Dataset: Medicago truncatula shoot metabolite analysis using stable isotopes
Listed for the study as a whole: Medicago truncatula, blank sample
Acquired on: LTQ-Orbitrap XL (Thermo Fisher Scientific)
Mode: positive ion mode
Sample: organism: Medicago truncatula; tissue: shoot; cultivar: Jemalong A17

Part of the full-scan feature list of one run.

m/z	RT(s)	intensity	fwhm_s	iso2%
921.448	1623	1.3e5	9	-
137.620	1623	1.2e5	9	-
781.437	1623	1.2e5	14	-
615.353	1623	1.1e5	9	-
498.255	1626	2.3e5	12	-
436.218	1626	2.0e5	9	-
463.217	1626	1.9e5	9	-
503.210	1626	1.4e5	12	-
299.091	1626	1.4e5	12	-
481.228	1626	1.4e5	16	-
441.173	1626	1.3e5	12	-
561.124	1628	6.7e5	10	-
571.311	1628	5.0e5	10	-
540.198	1628	2.6e5	12	-
999.443	1628	2.0e5	10	-
417.129	1628	1.6e5	10	-
663.266	1628	1.5e5	21	-
679.297	1630	6.8e5	10	-
623.264	1630	6.7e5	10	-
1224.601	1630	6.3e5	10	23
1207.574	1630	5.1e5	10	24
943.490	1630	2.7e5	10	-
1229.556	1630	2.2e5	10	-
913.479	1630	1.1e5	19	-
1092.559	1630	1.0e5	12	-
531.113	1633	2.4e5	10	-
560.307	1633	1.2e5	10	-
607.332	1635	5.0e5	15	-
773.359	1635	2.8e5	12	-
1131.522	1635	1.8e5	10	-
629.314	1635	1.4e5	15	-
540.265	1635	1.3e5	10	-
624.359	1635	1.2e5	15	-
184.003	1635	1.1e5	26	-
315.086	1635	1.0e5	10	-
769.161	1638	5.1e5	10	10
505.226	1638	4.1e5	12	-
261.099	1638	1.4e5	10	-
953.474	1638	1.4e5	10	-
790.386	1638	1.2e5	10	-
333.144	1640	2.2e5	10	-
665.390	1643	3.1e5	12	-
439.208	1643	2.2e5	12	-
697.335	1643	1.3e5	9	-
960.516	1643	1.3e5	9	-
829.458	1645	4.2e5	9	-
974.495	1645	1.8e5	9	-
750.375	1645	1.2e5	9	-
595.202	1647	3.5e5	12	-
1103.527	1647	2.6e5	14	23
1120.554	1647	2.2e5	12	-
612.229	1647	2.2e5	12	-
571.241	1647	1.6e5	12	-
1191.579	1647	1.5e5	12	25
971.485	1647	1.3e5	12	-
413.181	1647	1.2e5	19	-
1103.563	1647	1.1e5	9	-
617.184	1647	1.1e5	9	-
1235.570	1649	1.7e5	9	26
1108.485	1652	4.4e5	10	-
811.411	1652	4.1e5	14	11
661.358	1652	3.7e5	14	-
121.057	1652	2.4e5	10	-
615.353	1652	2.2e5	17	-
122.949	1652	2.2e5	12	-
921.448	1652	2.2e5	10	-
633.364	1652	1.9e5	17	-
789.406	1652	1.6e5	10	-
106.386	1652	1.5e5	12	-
635.379	1652	1.5e5	17	-
121.169	1652	1.4e5	10	-
485.326	1652	1.4e5	14	-
123.060	1652	1.2e5	12	-
650.398	1652	1.1e5	17	-
314.138	1654	1.3e5	15	-
651.410	1654	1.2e5	7	-
1249.622	1654	1.2e5	10	-
858.448	1657	2.1e5	10	-
1131.522	1657	1.5e5	12	-
943.490	1659	4.2e5	12	12
1097.514	1659	3.2e5	12	20
538.192	1659	2.5e5	7	-
619.276	1659	2.4e5	15	-
708.286	1659	2.1e5	10	-
439.208	1659	1.7e5	12	-
521.165	1659	1.7e5	10	-
913.479	1659	1.5e5	19	-
811.448	1659	1.2e5	17	-
589.322	1659	1.2e5	38	-
485.144	1659	1.0e5	10	-
486.255	1662	3.2e5	9	-
469.228	1662	2.9e5	9	-
491.210	1662	1.5e5	16	-
1089.548	1664	4.8e5	9	22
1119.559	1664	3.1e5	9	20
231.153	1664	1.5e5	79	-
707.182	1664	1.2e5	11	-
455.191	1664	1.2e5	9	-
305.248	1666	4.0e5	11	-
305.133	1666	2.9e5	9	-
296.128	1666	2.6e5	9	-
647.271	1666	2.4e5	11	-
438.234	1666	1.6e5	11	-
287.237	1666	1.5e5	14	-
347.134	1666	1.4e5	11	-
443.189	1666	1.4e5	11	-
553.301	1669	5.2e5	11	5
666.240	1669	4.0e5	11	-
323.258	1669	1.7e5	11	-
783.364	1669	1.5e5	9	-
671.195	1669	1.4e5	11	-
323.128	1671	6.9e5	11	-
633.364	1671	6.0e5	11	-
649.395	1671	5.2e5	13	8
781.437	1671	4.1e5	13	10
485.326	1671	3.3e5	11	-
108.278	1671	2.5e5	13	-
1041.422	1671	2.5e5	11	17
106.386	1671	2.4e5	11	-
439.321	1671	2.0e5	11	-
696.396	1671	1.9e5	11	-
1357.731	1671	1.9e5	9	-
1016.507	1671	1.8e5	11	-
421.310	1671	1.5e5	11	-
108.389	1671	1.3e5	13	-
643.348	1671	1.3e5	11	-
279.107	1671	1.3e5	15	-
663.303	1671	1.2e5	11	-
106.497	1671	1.2e5	11	-
793.401	1671	1.2e5	11	-
939.459	1671	1.1e5	13	-
665.390	1673	4.4e5	13	10
509.369	1673	3.0e5	11	-
635.379	1673	2.5e5	13	-
677.282	1673	2.1e5	11	-
565.192	1675	3.4e5	11	-
649.287	1675	2.8e5	11	-
582.218	1675	2.0e5	9	-
749.375	1675	1.2e5	9	-
538.182	1675	1.1e5	9	-
542.281	1677	6.8e5	9	-
811.448	1677	2.1e5	11	-
547.236	1677	2.0e5	9	-
525.254	1677	1.7e5	9	-
491.222	1677	1.5e5	11	-
282.104	1677	1.4e5	9	-
797.432	1677	1.2e5	11	-
395.119	1677	1.2e5	9	-
751.208	1677	1.2e5	11	-
526.741	1679	2.9e5	9	-
995.483	1679	2.2e5	9	-
108.167	1679	2.1e5	9	-
965.472	1679	1.7e5	11	-
1221.590	1679	1.5e5	11	28
590.245	1679	1.4e5	11	-
506.228	1679	1.1e5	11	-
517.155	1682	1.5e5	11	-
1106.538	1682	1.4e5	9	-
1089.511	1682	1.3e5	11	-
314.138	1682	1.2e5	9	-
584.746	1682	1.1e5	9	-
1090.543	1684	1.5e5	14	-
1073.517	1684	1.2e5	12	-
395.264	1684	1.1e5	9	-
535.145	1684	1.1e5	9	-
556.235	1684	1.0e5	9	-
512.209	1686	4.8e5	9	-
1007.446	1686	3.3e5	12	-
528.265	1686	2.6e5	12	-
533.221	1686	1.0e5	10	-
957.506	1689	4.4e5	12	-
1263.601	1689	2.7e5	9	27
519.751	1689	1.0e5	9	-
471.223	1691	3.5e5	9	-
488.249	1691	2.8e5	9	-
988.511	1693	3.6e5	11	-
505.220	1693	2.7e5	11	-
809.432	1693	2.3e5	14	-
708.344	1693	2.2e5	12	-
566.281	1693	1.9e5	11	-
993.467	1693	1.8e5	9	-
713.299	1693	1.0e5	12	-
836.376	1696	1.5e5	9	-
633.292	1698	2.8e5	11	-
337.128	1700	2.6e5	9	-
372.165	1700	1.5e5	11	-
355.139	1700	1.1e5	11	-
314.139	1702	2.0e5	10	-
944.449	1702	1.9e5	8	-
927.422	1702	1.6e5	10	-
752.406	1702	1.6e5	8	14
747.359	1702	1.3e5	10	-
590.244	1702	1.2e5	8	-
327.159	1704	5.9e5	9	-
557.163	1704	4.8e5	7	-
580.260	1704	1.7e5	7	-
1090.543	1704	1.5e5	9	24
573.128	1704	1.1e5	7	-
679.298	1706	3.6e5	11	-
350.121	1706	1.4e5	8	-
701.280	1706	1.1e5	8	-
683.269	1707	4.5e5	10	9
629.261	1707	4.4e5	10	-
665.318	1707	1.3e5	8	-
369.139	1709	6.9e5	10	-
973.501	1709	5.9e5	10	16
444.175	1709	5.4e5	6	-
232.078	1709	5.0e5	10	-
195.545	1709	4.3e5	10	-
866.423	1709	4.0e5	6	-
463.149	1709	3.9e5	10	-
231.050	1709	3.6e5	10	-
425.202	1709	3.6e5	10	7
1085.482	1709	3.5e5	8	24
247.045	1709	3.4e5	10	-
317.123	1709	3.1e5	10	-
333.118	1709	2.9e5	10	-
203.057	1709	2.8e5	10	-
177.149	1709	2.6e5	10	-
201.039	1709	2.5e5	10	-
849.397	1709	2.2e5	6	-
127.039	1709	2.0e5	10	-
677.282	1709	2.0e5	12	-
470.260	1709	1.8e5	8	-
514.219	1709	1.7e5	10	-
335.134	1709	1.7e5	10	-
463.158	1709	1.6e5	10	-
656.273	1709	1.5e5	6	-
562.218	1709	1.4e5	8	-
305.123	1709	1.4e5	10	-
299.113	1709	1.4e5	10	-
293.087	1709	1.2e5	8	-
143.034	1709	1.2e5	10	-
353.144	1709	1.2e5	10	-
595.369	1709	1.1e5	10	-
887.343	1709	1.1e5	6	-
275.076	1709	9.9e4	10	-
693.277	1711	1.1e5	12	-
533.129	1712	3.5e5	9	-
1089.585	1714	3.2e5	10	21
957.506	1714	2.3e5	8	-
587.307	1714	1.4e5	10	-
483.311	1714	1.2e5	10	-
501.321	1714	1.2e5	10	-
538.182	1716	1.8e5	9	-
394.207	1716	1.7e5	9	-
765.370	1716	1.2e5	9	-
663.374	1716	1.0e5	10	-
660.286	1721	1.4e5	11	-
655.274	1723	1.9e5	9	-
649.287	1723	1.4e5	13	-
1059.501	1725	3.9e5	13	18
469.228	1725	2.4e5	11	-
486.255	1725	1.3e5	11	-
443.232	1729	2.3e5	11	-
1089.548	1732	2.8e5	16	18
959.521	1732	1.2e5	20	19
595.369	1734	5.2e5	14	5
838.407	1736	1.3e5	12	-
929.474	1739	5.4e5	12	16
578.248	1739	2.3e5	12	-
958.501	1739	1.6e5	12	-
487.342	1739	1.4e5	12	-
663.374	1739	1.1e5	12	-
951.456	1739	1.1e5	12	-
1089.584	1739	1.0e5	12	20
946.501	1741	3.0e5	12	-
484.214	1741	1.7e5	12	-
267.120	1741	1.6e5	25	-
290.196	1741	1.2e5	25	-
611.304	1741	1.1e5	11	-
589.322	1741	1.0e5	11	-
606.348	1743	1.5e5	11	-
227.128	1743	1.3e5	23	-
649.395	1743	1.3e5	11	-
957.506	1743	1.2e5	11	-
357.154	1746	6.1e5	9	-
374.181	1746	5.8e5	11	-
709.308	1746	4.4e5	11	8
587.306	1746	4.1e5	11	-
379.136	1746	3.4e5	9	-
235.133	1746	2.0e5	9	-
609.288	1746	1.4e5	11	-
569.296	1746	1.1e5	11	-
519.150	1748	2.9e5	11	-
536.176	1748	1.6e5	11	-
510.224	1750	3.8e5	11	-
519.241	1752	3.7e5	11	-
554.213	1752	1.5e5	11	-
514.286	1752	1.1e5	11	-
766.401	1752	1.0e5	16	-
749.374	1755	5.0e5	9	8
587.322	1755	4.5e5	11	-
593.353	1755	2.9e5	14	-
569.311	1755	2.8e5	9	-
969.469	1755	2.4e5	11	-
713.353	1755	2.0e5	9	-
731.364	1755	1.9e5	9	-
633.292	1755	1.1e5	14	-
414.678	1755	1.1e5	11	-
431.145	1755	1.0e5	11	-
171.149	1757	6.6e5	207	-
549.124	1759	4.2e5	9	-
1075.532	1759	1.5e5	11	22
663.266	1761	6.0e5	11	-
663.302	1764	4.7e5	12	6
483.244	1764	1.5e5	12	-
648.255	1766	3.3e5	14	7
616.309	1766	2.6e5	12	-
825.427	1768	3.7e5	12	-
1231.611	1768	2.1e5	12	27
589.322	1771	3.4e5	12	-
413.129	1771	2.4e5	10	-
542.281	1771	2.4e5	10	-
842.454	1771	1.8e5	12	-
565.192	1771	1.6e5	12	-
611.304	1771	1.6e5	12	-
582.218	1771	1.4e5	12	-
595.369	1771	1.4e5	19	-
323.258	1771	1.3e5	12	-
547.236	1771	1.3e5	10	-
957.506	1773	5.7e5	12	15
522.187	1773	3.9e5	10	-
571.312	1773	1.8e5	12	-
519.241	1776	1.5e5	12	-
503.246	1778	6.4e5	12	-
232.078	1778	1.4e5	12	-
260.109	1778	1.3e5	12	-
593.353	1780	4.5e5	14	-
425.165	1780	1.7e5	16	-
498.255	1780	1.4e5	21	-
971.485	1782	4.5e5	11	17
209.154	1785	1.1e5	14	-
483.244	1785	1.1e5	12	-
647.271	1787	2.7e5	23	8
713.336	1787	1.6e5	12	-
708.380	1789	1.2e5	12	-
574.180	1792	1.4e5	9	-
674.323	1792	1.1e5	9	-
757.362	1794	3.4e5	9	-
752.406	1794	2.9e5	9	-
589.756	1794	2.4e5	12	-
1121.514	1794	1.7e5	9	21
1062.548	1794	1.6e5	12	-
122.171	1794	1.4e5	12	-
633.292	1794	1.1e5	9	-
524.203	1794	1.0e5	9	-
981.503	1796	3.5e5	11	15
519.751	1796	3.4e5	11	-
678.266	1796	2.9e5	11	7
499.238	1796	1.6e5	11	-
397.147	1796	1.3e5	14	-
659.309	1796	1.0e5	12	-
425.178	1799	3.6e5	11	-
796.433	1799	3.5e5	11	8
106.614	1799	2.6e5	11	-
221.075	1799	1.8e5	11	-
392.192	1799	1.6e5	16	-
151.112	1799	1.6e5	16	-
801.388	1799	1.5e5	14	-
106.725	1799	1.4e5	11	-
700.248	1799	1.2e5	14	-
401.178	1801	6.5e5	9	-
229.589	1801	5.8e5	11	-
209.075	1801	2.5e5	11	-
398.170	1801	2.3e5	9	-
361.186	1801	1.8e5	9	-
343.175	1801	1.7e5	9	-
231.050	1801	1.6e5	9	-
218.081	1801	1.6e5	11	-
774.412	1801	1.5e5	9	-
417.143	1801	1.3e5	11	-
616.318	1801	1.0e5	11	-
1085.553	1803	3.6e5	14	18
524.262	1803	1.5e5	11	-
815.368	1803	1.3e5	14	-
840.459	1803	1.3e5	16	-
810.412	1803	1.1e5	16	-
456.244	1805	2.2e5	9	-
670.237	1805	1.2e5	11	-
371.134	1805	1.2e5	14	-
648.255	1808	5.4e5	11	6
859.394	1808	2.7e5	16	13
854.438	1810	3.0e5	16	10
589.322	1810	1.1e5	11	-
211.169	1812	5.7e5	11	-
191.143	1812	4.9e5	11	-
209.154	1812	3.8e5	13	-
193.159	1812	3.7e5	11	-
675.266	1812	2.0e5	11	-
175.148	1812	1.4e5	13	-
135.117	1812	1.2e5	11	-
119.086	1812	1.1e5	11	-
133.101	1814	2.4e5	11	-
575.250	1817	4.5e5	11	-
434.202	1817	4.3e5	11	-
898.464	1817	3.2e5	16	16
439.158	1817	2.9e5	11	-
903.420	1817	2.4e5	16	13
399.165	1817	1.8e5	11	-
